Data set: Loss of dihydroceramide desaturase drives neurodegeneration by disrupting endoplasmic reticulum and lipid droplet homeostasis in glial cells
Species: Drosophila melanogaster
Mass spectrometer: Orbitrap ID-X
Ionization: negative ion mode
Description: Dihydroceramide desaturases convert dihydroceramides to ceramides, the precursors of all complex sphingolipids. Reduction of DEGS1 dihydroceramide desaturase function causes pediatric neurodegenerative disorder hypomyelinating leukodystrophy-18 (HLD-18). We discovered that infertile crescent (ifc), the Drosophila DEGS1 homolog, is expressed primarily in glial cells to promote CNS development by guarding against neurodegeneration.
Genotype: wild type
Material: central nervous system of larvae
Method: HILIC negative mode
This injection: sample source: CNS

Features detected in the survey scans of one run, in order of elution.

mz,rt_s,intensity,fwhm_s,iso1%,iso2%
114.056,438,8.7e3,318,-,-
236.903,438,7.1e3,31,-,-
142.051,438,5.5e3,36,-,-
97.040,438,5.4e3,10,-,-
98.024,438,5.0e3,17,-,-
170.997,438,4.2e3,17,-,-
99.926,438,4.1e3,15,-,-
154.062,438,4.1e3,19,-,-
106.041,438,3.9e3,29,-,-
135.945,438,3.5e3,11,-,-
144.975,438,3.4e3,23,-,-
234.914,438,3.3e3,27,-,-
136.051,438,3.3e3,31,-,-
158.036,438,3.2e3,27,-,-
136.040,438,3.1e3,21,-,-
124.040,438,3.1e3,27,-,-
115.051,438,3.1e3,13,-,-
85.029,438,3.1e3,31,-,-
252.925,438,3.0e3,23,-,-
314.880,438,2.7e3,17,-,-
105.046,438,2.6e3,17,-,-
136.962,438,2.2e3,21,-,-
98.967,438,2.1e3,10,-,-
122.025,438,2.0e3,38,-,-
162.067,438,1.8e3,15,-,-
157.087,438,1.8e3,23,-,-
356.862,438,1.8e3,17,-,-
138.970,438,1.8e3,25,-,-
146.025,438,1.7e3,27,-,-
89.024,439,1.9e4,19,-,-
174.947,439,1.0e4,21,-,-
116.025,439,6.2e3,161,-,-
135.045,439,6.0e3,11,-,-
102.056,439,5.7e3,155,-,-
130.041,439,5.4e3,244,17,-
138.031,439,4.7e3,15,-,-
109.041,439,4.0e3,33,-,-
137.035,439,4.0e3,8,-,-
116.934,439,3.8e3,27,-,-
180.952,439,3.3e3,11,-,-
143.035,439,3.2e3,98,-,-
174.041,439,3.1e3,15,-,-
112.040,439,3.1e3,27,-,-
142.041,439,3.0e3,15,-,-
159.965,439,2.6e3,23,-,-
336.888,439,2.5e3,25,-,-
276.895,439,2.4e3,29,-,-
122.036,439,2.2e3,25,-,-
325.184,439,2.1e3,57,-,-
107.050,439,2.0e3,31,-,-
73.029,439,1.9e3,13,-,-
170.036,439,1.7e3,61,-,-
132.020,441,5.4e3,42,-,-
157.123,441,4.5e3,23,-,-
159.031,441,4.3e3,17,-,-
133.041,441,3.9e3,19,-,-
100.040,441,3.1e3,25,-,-
132.030,441,2.0e3,15,-,-
87.003,441,1.8e3,44,-,-
122.907,441,1.8e3,25,-,-
130.087,443,2.3e4,77,-,-
289.033,443,1.4e4,10,-,-
96.009,443,4.6e3,46,-,-
125.036,443,4.4e3,17,-,-
111.056,443,2.9e3,19,-,-
139.051,443,2.6e3,36,-,-
98.967,443,2.6e3,11,-,-
163.025,443,2.2e3,25,-,-
101.061,443,2.2e3,25,-,-
85.004,443,2.1e3,10,-,-
127.015,443,2.0e3,11,-,-
133.052,443,1.9e3,48,-,-
115.076,443,1.7e3,38,-,-
117.046,443,1.7e3,23,-,-
156.946,445,1.0e4,52,-,-
259.018,445,9.7e3,10,-,-
154.026,445,3.4e3,25,-,-
87.045,445,3.1e3,40,-,-
124.040,445,3.0e3,15,-,-
86.025,445,2.9e3,42,-,-
132.057,445,2.4e3,32,-,-
105.046,445,2.3e3,13,-,-
160.015,445,1.9e3,29,-,-
150.056,445,1.9e3,13,-,-
378.982,445,1.9e3,13,-,-
165.030,445,1.9e3,25,-,-
94.993,445,1.9e3,38,-,-
476.959,445,1.8e3,8,-,-
108.045,445,1.8e3,34,-,-
110.036,445,1.8e3,59,-,-
74.025,447,2.3e4,31,-,-
221.060,447,6.8e3,8,-,-
76.970,447,5.2e3,84,-,-
133.041,447,4.2e3,17,-,-
93.019,447,4.2e3,67,-,-
144.975,447,3.7e3,8,-,-
155.046,447,3.1e3,19,-,-
117.928,447,2.9e3,23,-,-
180.952,447,2.9e3,21,-,-
123.056,447,2.2e3,27,-,-
107.050,447,2.1e3,19,-,-
146.046,447,1.9e3,21,-,-
103.999,447,1.9e3,19,-,-
134.036,447,1.8e3,32,-,-
129.019,449,3.8e3,13,-,-
141.030,449,3.6e3,25,-,-
173.008,449,3.6e3,6,-,-
93.035,449,2.5e3,19,-,-
73.029,449,1.8e3,8,-,-
157.052,451,9.9e3,19,-,-
98.024,451,5.3e3,21,-,-
94.013,451,4.3e3,21,-,-
164.072,451,3.9e3,13,-,-
111.056,451,3.0e3,10,-,-
87.045,451,2.9e3,27,-,-
108.020,451,2.9e3,15,-,-
136.962,451,2.2e3,23,-,-
194.903,451,2.0e3,44,-,-
134.047,453,1.2e4,88,-,-
160.025,453,1.1e4,42,-,-
173.009,453,1.0e4,8,-,-
116.034,453,7.4e3,11,-,-
283.259,453,6.7e3,17,-,-
130.051,453,4.9e3,73,-,-
137.035,453,4.4e3,13,-,-
118.951,453,4.2e3,11,-,-
129.056,453,3.7e3,40,-,-
162.982,453,3.5e3,44,-,-
155.046,453,3.5e3,13,-,-
148.051,453,3.4e3,23,-,-
174.041,453,3.0e3,23,-,-
81.046,453,2.8e3,92,-,-
143.108,453,2.6e3,59,-,-
279.233,453,2.6e3,128,-,-
156.041,453,2.2e3,15,-,-
143.071,453,2.0e3,36,-,-
129.030,453,1.9e3,31,-,-
104.035,453,1.9e3,27,-,-
184.000,453,1.8e3,8,-,-
362.051,455,1.2e4,8,-,-
255.229,455,1.1e4,33,-,-
147.030,455,6.1e3,42,-,-
174.947,455,5.2e3,15,-,-
144.975,455,5.1e3,34,-,-
157.123,455,4.9e3,17,-,-
136.051,455,3.8e3,19,-,-
162.031,455,3.4e3,40,-,-
235.954,455,3.2e3,29,-,-
154.062,455,3.0e3,11,-,-
144.020,455,2.7e3,10,-,-
169.098,455,2.7e3,55,-,-
241.217,455,2.4e3,161,-,-
217.021,455,2.3e3,25,-,-
146.025,455,2.3e3,33,-,-
155.036,455,2.2e3,33,-,-
146.036,455,2.2e3,69,-,-
199.170,455,2.1e3,46,-,-
85.004,455,2.0e3,13,-,-
150.056,455,2.0e3,33,-,-
260.892,455,1.8e3,21,-,-
194.906,457,1.7e4,36,-,-
116.927,457,7.9e3,13,-,-
184.002,457,7.4e3,8,-,-
159.031,457,4.9e3,19,-,-
154.947,457,4.8e3,29,-,-
172.958,457,4.5e3,29,-,-
117.019,457,4.5e3,71,-,-
164.072,457,3.4e3,29,-,-
139.051,457,3.1e3,10,-,-
142.041,457,3.1e3,15,-,-
136.040,457,3.0e3,27,-,-
143.915,457,2.5e3,25,-,-
272.883,457,2.4e3,13,-,-
115.051,457,2.2e3,17,-,-
132.030,457,2.0e3,27,-,-
98.956,457,1.9e3,10,-,-
135.945,459,4.1e3,17,-,-
85.029,459,3.3e3,21,-,-
93.035,459,2.9e3,15,-,-
269.066,459,2.7e3,10,-,-
158.944,459,2.2e3,27,-,-
238.911,459,1.8e3,40,-,-
135.045,460,6.7e3,17,-,-
138.971,460,4.0e3,8,-,-
132.057,460,2.6e3,23,-,-
158.047,460,2.1e3,38,-,-
122.036,460,2.0e3,10,-,-
122.907,460,1.9e3,23,-,-
127.015,460,1.9e3,17,-,-
156.066,460,1.7e3,36,-,-
96.959,462,2.2e4,11,-,-
126.903,462,1.0e4,46,-,-
99.019,462,9.6e3,8,-,-
128.034,462,6.7e3,11,-,-
112.984,462,6.6e3,73,-,-
96.009,462,4.8e3,23,-,-
194.937,462,4.4e3,10,-,-
141.030,462,4.1e3,27,-,-
137.035,462,3.9e3,15,-,-
170.997,462,3.5e3,23,-,-
